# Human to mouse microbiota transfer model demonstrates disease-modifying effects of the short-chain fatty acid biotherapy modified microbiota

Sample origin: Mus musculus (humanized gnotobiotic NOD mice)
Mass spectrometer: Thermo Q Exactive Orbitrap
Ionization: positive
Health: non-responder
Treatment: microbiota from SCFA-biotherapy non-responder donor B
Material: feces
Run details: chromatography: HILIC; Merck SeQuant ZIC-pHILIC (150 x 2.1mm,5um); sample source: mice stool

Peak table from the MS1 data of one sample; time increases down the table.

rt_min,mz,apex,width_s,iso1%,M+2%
7.76,174.1495,2.0e6,12,-,-
7.76,224.1130,1.7e6,9,-,-
7.77,311.1607,5.6e6,18,-,-
7.77,255.0869,2.7e6,20,-,-
7.77,628.1869,2.4e6,24,-,-
7.77,368.1331,2.3e6,46,-,-
7.77,98.0602,2.1e6,9,-,-
7.77,147.0767,2.0e6,15,-,-
7.77,179.0708,1.4e6,25,-,-
7.77,99.0442,1.2e6,6,-,-
7.79,140.0822,3.1e6,13,-,-
7.79,359.1815,1.4e6,28,-,-
7.79,245.1223,1.4e6,31,-,-
7.79,207.0659,1.1e6,19,-,-
7.80,383.2182,1.6e6,12,-,-
7.80,174.0766,1.2e6,14,-,-
7.80,598.1773,1.1e6,15,-,-
7.80,125.0712,1.1e6,8,-,-
7.82,248.1498,2.8e6,22,-,-
7.82,412.1610,1.8e6,30,42,-
7.82,405.1662,1.5e6,46,-,-
7.82,230.1586,1.5e6,25,-,-
7.82,437.1931,1.3e6,20,-,-
7.82,365.1453,1.3e6,5,-,-
7.83,290.1026,2.0e6,22,-,-
7.85,316.1904,3.6e6,16,-,-
7.85,298.1280,3.6e6,42,-,-
7.85,346.1496,2.1e6,41,-,-
7.85,406.1715,1.8e6,17,-,-
7.85,461.1463,1.1e6,13,-,-
7.86,206.0930,5.6e6,12,-,-
7.86,302.1230,5.2e6,16,-,-
7.86,294.1325,3.5e6,18,-,-
7.86,239.1030,2.5e6,19,-,-
7.86,301.0864,1.8e6,20,-,-
7.86,493.1416,1.6e6,15,-,-
7.86,340.1981,1.6e6,21,-,-
7.86,375.1756,1.4e6,15,-,-
7.86,190.0869,1.3e6,19,-,-
7.88,198.0878,4.7e6,14,-,-
7.88,344.1333,2.3e6,106,-,-
7.88,235.0604,1.9e6,19,-,-
7.88,267.0979,1.5e6,34,-,-
7.88,316.1188,1.3e6,11,-,-
7.89,151.0619,4.8e6,11,-,-
7.89,234.0879,2.1e6,14,-,-
7.89,227.0922,1.8e6,16,-,-
7.89,237.0982,1.6e6,12,-,-
7.89,210.0879,1.6e6,14,-,-
7.89,180.1024,1.3e6,19,-,-
7.89,114.0664,1.1e6,12,-,-
7.91,236.1035,4.7e6,18,-,-
7.91,260.0922,2.5e6,19,-,-
7.91,166.0867,1.9e6,32,-,-
7.91,324.1078,1.8e6,44,-,-
7.91,144.9825,1.5e6,153,-,-
7.91,301.1398,1.5e6,5,-,-
7.91,263.1136,1.3e6,11,-,-
7.91,263.0782,1.2e6,11,-,-
7.91,311.1246,1.2e6,13,-,-
7.92,276.1083,5.9e6,24,-,-
7.92,242.0748,2.2e6,13,-,-
7.92,374.1443,1.8e6,21,-,-
7.92,272.0638,1.5e6,32,-,-
7.92,343.1524,1.5e6,13,-,-
7.92,320.1252,1.4e6,12,-,-
7.92,435.1778,1.4e6,53,-,-
7.92,365.1366,1.3e6,13,-,-
7.92,282.1095,1.3e6,14,-,-
7.92,223.0605,1.3e6,17,-,-
7.92,364.1596,1.2e6,44,-,-
7.94,293.0636,5.1e6,17,21,-
7.94,120.0559,3.3e6,10,-,-
7.95,333.1564,3.2e6,16,-,-
7.95,266.1025,3.2e6,57,-,-
7.95,233.1026,3.0e6,24,-,-
7.95,286.1285,2.3e6,52,-,-
7.95,432.1505,1.5e6,34,-,-
7.95,124.0283,1.5e6,5,-,-
7.95,205.0979,1.4e6,25,-,-
7.97,269.1617,5.4e6,23,16,-
7.97,210.0767,2.6e6,41,-,-
7.97,134.0814,2.5e6,10,-,-
7.97,315.1550,2.4e6,63,-,-
7.97,173.0926,2.3e6,12,-,-
7.97,214.0713,2.3e6,31,-,-
7.97,349.1399,1.9e6,10,-,-
7.97,220.1085,1.5e6,39,-,-
7.97,195.0767,1.5e6,14,-,-
7.97,285.0956,1.3e6,32,-,-
7.97,354.1184,1.3e6,36,-,-
7.97,130.0866,1.2e6,32,-,-
7.98,452.1646,1.6e6,20,-,-
7.98,345.1657,1.2e6,29,-,-
7.98,556.1554,1.1e6,16,-,-
8.00,331.1985,2.8e6,33,-,-
8.00,318.0975,2.6e6,21,-,-
8.00,335.1361,2.5e6,15,-,-
8.00,238.1440,2.0e6,15,-,-
8.00,124.0492,1.4e6,8,-,-
8.00,261.1451,1.4e6,54,-,-
8.00,189.0875,1.1e6,13,-,-
8.01,224.0593,5.5e6,20,-,-
8.01,206.0818,5.3e6,14,22,-
8.01,290.1720,3.3e6,35,-,-
8.01,111.0441,2.7e6,24,-,-
8.01,228.1074,2.5e6,38,-,-
8.01,484.1215,1.4e6,9,-,-
8.01,192.0374,1.2e6,10,-,-
8.01,307.2020,1.2e6,12,-,-
8.01,344.1700,1.2e6,14,-,-
8.01,197.1008,1.1e6,17,-,-
8.03,358.1493,2.6e6,20,-,-
8.03,321.1448,2.1e6,97,-,-
8.03,414.1397,2.1e6,58,-,-
8.03,397.2328,1.1e6,24,-,-
8.03,232.1078,1.1e6,19,-,-
8.04,268.1043,2.8e6,14,-,-
8.04,318.1553,2.6e6,24,-,-
8.04,192.0477,1.7e6,12,-,-
8.04,211.1191,1.6e6,9,-,-
8.04,217.0713,1.4e6,47,-,-
8.04,118.0653,1.3e6,14,-,-
8.06,128.0496,3.6e6,14,-,-
8.06,245.1027,2.4e6,32,-,-
8.06,342.1190,2.3e6,61,-,-
8.06,236.1285,1.6e6,44,-,-
8.06,316.1531,1.1e6,37,-,-
8.07,418.1611,3.8e6,14,-,-
8.07,320.1823,2.6e6,32,-,-
8.07,298.1474,1.5e6,30,-,-
8.07,264.0992,1.3e6,12,-,-
8.09,223.1083,4.4e6,26,-,-
8.09,190.1444,2.4e6,31,-,-
8.09,194.1182,1.9e6,30,-,-
8.09,169.0765,1.7e6,14,-,-
8.09,405.1063,1.4e6,9,-,-
8.09,354.1551,1.3e6,26,-,-
8.09,311.0745,1.3e6,42,-,-
8.09,132.0447,1.1e6,13,-,-
8.09,275.1128,1.1e6,12,-,-
8.10,221.0956,3.6e6,39,-,-
8.10,150.0917,2.5e6,14,-,-
8.10,217.1188,1.9e6,62,-,-
8.10,259.0756,1.7e6,20,-,-
8.10,215.0515,1.5e6,14,-,-
8.10,311.1238,1.4e6,67,-,-
8.10,395.2021,1.3e6,61,-,-
8.10,316.1189,1.2e6,11,-,-
8.10,578.3309,1.2e6,35,-,-
8.12,377.1711,4.8e6,14,-,-
8.12,306.1559,2.1e6,27,-,-
8.12,286.1766,1.7e6,42,-,-
8.14,280.1282,3.0e6,26,-,-
8.14,240.0870,3.0e6,54,-,-
8.14,396.2245,1.3e6,16,-,-
8.14,380.1827,1.3e6,19,-,-
8.14,164.1074,1.2e6,19,-,-
8.14,411.1775,1.2e6,14,-,-
8.14,141.1138,1.2e6,45,-,-
8.15,158.0816,4.7e6,46,-,-
8.15,228.1235,4.1e6,52,-,-
8.15,228.1347,3.2e6,12,-,-
8.15,168.0660,2.5e6,15,-,-
8.15,190.1272,2.3e6,51,-,-
8.15,220.1374,2.3e6,41,-,-
8.15,415.2192,1.3e6,23,-,-
8.15,250.1294,1.1e6,34,-,-
8.17,187.1083,1.3e6,27,-,-
8.18,313.1395,5.9e6,38,17,-
8.18,228.0984,5.6e6,16,-,-
8.18,377.1458,3.7e6,17,-,-
8.18,322.2132,1.4e6,44,-,-
8.18,397.1624,1.3e6,14,-,-
8.18,202.0869,1.2e6,14,-,-
8.18,306.1339,1.2e6,11,-,-
8.20,239.1142,5.3e6,19,-,-
8.20,222.0985,1.5e6,29,-,-
8.20,247.1095,1.1e6,35,-,-
8.20,369.1411,1.1e6,15,-,-
8.21,259.1656,4.6e6,34,-,-
8.21,260.0783,1.6e6,12,-,-
8.21,449.1930,1.2e6,37,-,-
8.21,291.1338,1.1e6,22,-,-
8.23,224.0923,5.5e6,27,-,-
8.23,226.0715,4.0e6,34,-,-
8.23,356.1330,2.4e6,40,-,-
8.23,232.1549,1.7e6,15,-,-
8.23,335.1728,1.5e6,12,-,-
8.23,254.1140,1.2e6,30,-,-
8.24,398.1442,4.2e6,105,-,-
8.24,441.1870,3.9e6,37,23,-
8.24,264.1455,2.0e6,32,-,-
8.24,171.0848,1.3e6,54,-,-
8.26,224.1398,4.2e6,31,-,-
8.26,257.1017,1.3e6,57,-,-
8.27,302.1368,1.3e6,28,-,-
8.29,133.0974,2.6e6,11,-,-
8.29,423.1759,1.5e6,21,-,-
8.29,294.1450,1.5e6,32,-,-
8.29,335.1235,1.3e6,15,-,-
8.29,299.1607,1.2e6,39,-,-
8.30,322.1764,2.5e6,16,-,-
8.30,220.0978,1.2e6,24,-,-
8.30,264.0865,1.2e6,34,-,-
8.32,200.1036,3.5e6,16,-,-
8.32,258.0801,1.3e6,40,-,-
8.32,240.1000,1.2e6,19,-,-
8.32,187.0608,1.2e6,24,-,-
8.33,375.1747,1.9e6,14,-,-
8.33,373.2335,1.3e6,50,-,-
8.33,374.2296,1.2e6,14,-,-
8.33,201.0765,1.2e6,22,-,-
8.35,352.1992,3.1e6,17,-,-
8.35,300.1071,2.5e6,57,-,-
8.35,278.0888,2.2e6,20,-,-
8.35,248.1033,1.4e6,28,-,-
8.36,376.1607,4.9e6,17,-,-
8.36,261.1645,1.7e6,56,-,-
8.36,399.1866,1.1e6,8,-,-
8.38,128.0821,5.1e6,14,-,-
8.38,313.1527,2.6e6,20,-,-
8.38,278.1604,2.0e6,25,-,-
8.38,263.1398,2.0e6,24,-,-
8.38,319.2024,1.4e6,19,-,-
8.39,360.1654,4.7e6,113,-,-
8.39,282.1198,2.3e6,20,-,-
8.39,274.1408,1.9e6,15,-,-
8.39,218.0930,1.7e6,16,-,-
8.39,401.2875,1.6e6,25,-,-
8.39,182.1182,1.5e6,16,-,-
8.41,284.1119,3.8e6,67,-,-
8.41,308.1361,3.6e6,28,-,-
8.41,598.1776,1.7e6,17,-,-
8.41,408.2136,1.7e6,38,-,-
8.41,380.1928,1.4e6,14,-,-
8.41,372.1656,1.1e6,7,-,-
8.42,317.1833,2.1e6,56,-,-
8.42,397.1716,1.5e6,37,-,-
8.42,268.1545,1.4e6,22,-,-
8.42,337.1569,1.3e6,10,-,-
8.42,409.1692,1.2e6,25,-,-
8.44,312.1066,3.3e6,22,-,-
8.44,289.1398,2.9e6,31,-,-
8.44,256.0648,1.6e6,36,-,-
8.44,332.1704,1.4e6,44,-,-
8.45,505.2957,1.4e6,27,-,-
8.47,243.0868,5.8e6,25,-,-
8.47,241.1180,3.3e6,59,-,-
8.47,298.1421,1.2e6,13,-,-
8.47,306.0981,1.1e6,41,-,-
8.48,292.1176,3.5e6,15,-,-
8.48,238.0829,3.4e6,16,-,-
8.48,226.0827,1.9e6,30,-,-
8.48,157.0864,1.5e6,35,-,-
8.48,402.1179,1.4e6,13,-,-
8.50,336.1564,5.9e6,19,-,-
8.50,337.1530,1.9e6,23,-,-
8.50,193.0921,1.6e6,15,-,-
8.50,407.1839,1.2e6,12,-,-
8.51,310.0901,3.3e6,19,-,-
8.51,152.0710,2.9e6,19,-,-
8.51,235.1024,1.7e6,17,-,-
8.53,184.0974,4.9e6,16,-,-
8.53,280.1402,2.6e6,35,-,-
8.53,334.1499,2.2e6,43,-,-
8.53,358.1087,1.7e6,15,-,-
8.53,166.0503,1.3e6,18,-,-
8.53,154.0866,1.3e6,17,-,-
8.54,131.0706,1.5e6,13,-,-
8.54,318.1181,1.5e6,45,-,-
8.54,341.1349,1.4e6,44,-,-
8.54,587.1812,1.2e6,15,-,-
8.54,268.0817,1.2e6,60,-,-
8.56,268.1293,2.9e6,17,-,-
8.56,118.0865,1.5e6,45,-,-
8.56,330.1550,1.4e6,44,-,-
8.56,293.1126,1.4e6,15,-,-
8.56,335.1602,1.1e6,22,-,-
8.57,251.1028,5.5e6,30,-,-
8.57,214.1193,5.4e6,25,-,-
8.57,320.1332,3.7e6,30,-,-
8.57,250.0944,3.5e6,20,-,-
8.57,203.0922,2.3e6,53,-,-
8.57,289.1184,2.1e6,17,-,-
8.57,305.1249,1.5e6,16,-,-
8.57,367.1611,1.3e6,9,-,-
8.57,191.0822,1.2e6,19,-,-
8.57,337.2126,1.1e6,13,-,-
8.59,366.1551,1.7e6,15,-,-
8.60,231.1343,4.7e6,10,-,-
8.60,324.1587,2.8e6,35,-,-
8.60,308.1612,2.0e6,14,-,-
8.60,249.1168,1.6e6,26,-,-
8.60,296.1496,1.4e6,32,-,-
8.60,365.1352,1.2e6,25,-,-
8.62,335.1244,1.6e6,24,-,-
8.62,290.1370,1.6e6,17,-,-
8.62,116.0792,1.5e6,6,-,-
8.62,232.1081,1.4e6,24,-,-
8.62,233.1136,1.3e6,62,-,-
8.62,116.0841,1.2e6,11,-,-
8.62,399.1790,1.2e6,28,-,-
8.63,338.1836,1.9e6,11,-,-
8.63,343.1983,1.4e6,15,-,-
8.63,369.1415,1.2e6,56,-,-
8.63,217.0824,1.2e6,39,-,-
8.63,153.0663,1.1e6,25,-,-
8.63,433.2004,1.1e6,58,-,-
8.65,221.1219,1.6e6,35,-,-
8.65,453.2351,1.5e6,48,-,-
8.65,116.0562,1.2e6,13,-,-
8.65,250.1076,1.2e6,37,-,-
8.65,173.0927,1.1e6,44,-,-
8.66,256.0819,3.3e6,56,-,-
8.66,170.0926,3.3e6,17,-,-
8.66,362.1816,2.3e6,26,-,-
8.66,280.1549,1.6e6,25,-,-
8.66,399.1875,1.2e6,5,-,-
8.68,284.1491,3.6e6,54,-,-
8.69,231.1063,4.7e6,20,-,-
8.69,98.0601,4.6e6,16,-,-
8.69,158.0928,4.2e6,15,-,-
8.69,216.0983,2.6e6,14,-,-
8.69,141.0662,2.3e6,15,-,-
8.69,347.1937,2.1e6,30,-,-
8.69,164.0922,1.8e6,12,-,-
8.69,317.1355,1.7e6,65,-,-
8.69,129.0549,1.6e6,35,-,-
8.69,346.1772,1.6e6,33,-,-
8.69,218.0488,1.6e6,15,-,-
8.71,230.1216,4.6e6,23,-,-
8.71,373.2816,2.8e6,21,-,-
8.71,184.0610,2.0e6,25,-,-
8.71,185.0814,1.4e6,76,-,-
8.71,241.1019,1.3e6,23,-,-
8.72,220.0821,5.3e6,15,-,-
8.72,197.0650,2.1e6,12,-,-
8.72,197.1291,1.3e6,18,-,-
8.72,344.1996,1.3e6,28,-,-
8.72,196.1085,1.1e6,15,-,-
8.74,251.1145,2.2e6,12,-,-
8.74,103.0504,1.4e6,11,-,-
8.74,201.0959,1.3e6,24,-,-
8.76,268.1050,5.4e6,15,-,-
8.76,289.0927,5.0e6,45,-,-
8.76,202.1080,4.9e6,71,-,-
8.76,211.1079,2.3e6,54,-,-
8.76,272.1248,1.8e6,21,-,-
8.76,126.0916,1.3e6,21,-,-
8.76,987.9820,1.1e6,15,-,-
8.77,188.0382,2.6e6,20,-,-
8.77,252.0985,2.2e6,15,-,-
8.77,435.2361,1.9e6,22,-,-
8.77,367.1075,1.3e6,18,-,-
8.77,205.0825,1.2e6,21,-,-
8.77,251.1396,1.2e6,35,-,-
8.79,126.0552,5.4e6,72,-,-
8.79,287.1437,2.6e6,43,-,-
8.79,123.0444,1.4e6,16,-,-
8.79,361.1395,1.1e6,70,-,-
8.79,415.1743,1.1e6,12,-,-
8.80,448.2188,2.0e6,13,-,-
8.80,500.9256,1.5e6,20,-,-
8.80,987.4824,1.3e6,18,-,-
8.82,225.1239,5.5e6,17,-,-
8.82,224.1125,2.5e6,18,-,-
8.82,283.0795,1.8e6,34,-,-
8.82,378.2129,1.4e6,11,-,-
8.82,216.0693,1.4e6,16,-,-
8.82,286.1633,1.2e6,14,-,-
8.82,332.1704,1.2e6,13,-,-
8.83,455.1168,5.5e6,15,17,-
8.83,278.1249,5.1e6,29,-,-
8.83,229.0981,4.1e6,17,-,-
8.83,281.0773,2.5e6,28,-,-
8.83,382.1135,2.0e6,19,-,-
8.83,210.0977,1.9e6,14,-,-
8.85,280.1290,4.9e6,17,-,-
8.85,407.1926,1.8e6,23,-,-
8.85,417.1873,1.5e6,21,-,-
8.85,374.2044,1.4e6,15,-,-
8.85,276.0879,1.3e6,55,-,-
8.85,507.2560,1.2e6,9,-,-
8.85,411.1780,1.1e6,49,-,-
8.86,225.0873,1.5e6,108,-,-
8.86,207.0659,1.2e6,44,-,-
8.88,215.1395,5.3e6,34,-,-
8.88,465.2716,1.9e6,25,-,-
8.88,214.0716,1.7e6,29,-,-
8.88,204.0444,1.6e6,15,-,-
8.88,360.1292,1.5e6,35,-,-
8.88,255.1071,1.5e6,15,-,-
8.88,288.1237,1.2e6,21,-,-
8.88,318.0989,1.1e6,20,-,-
8.89,323.1611,2.6e6,25,-,-
8.89,343.1511,2.4e6,25,-,-
8.89,238.0939,1.8e6,18,-,-
8.89,279.0956,1.5e6,19,-,-
8.89,437.1922,1.2e6,41,-,-
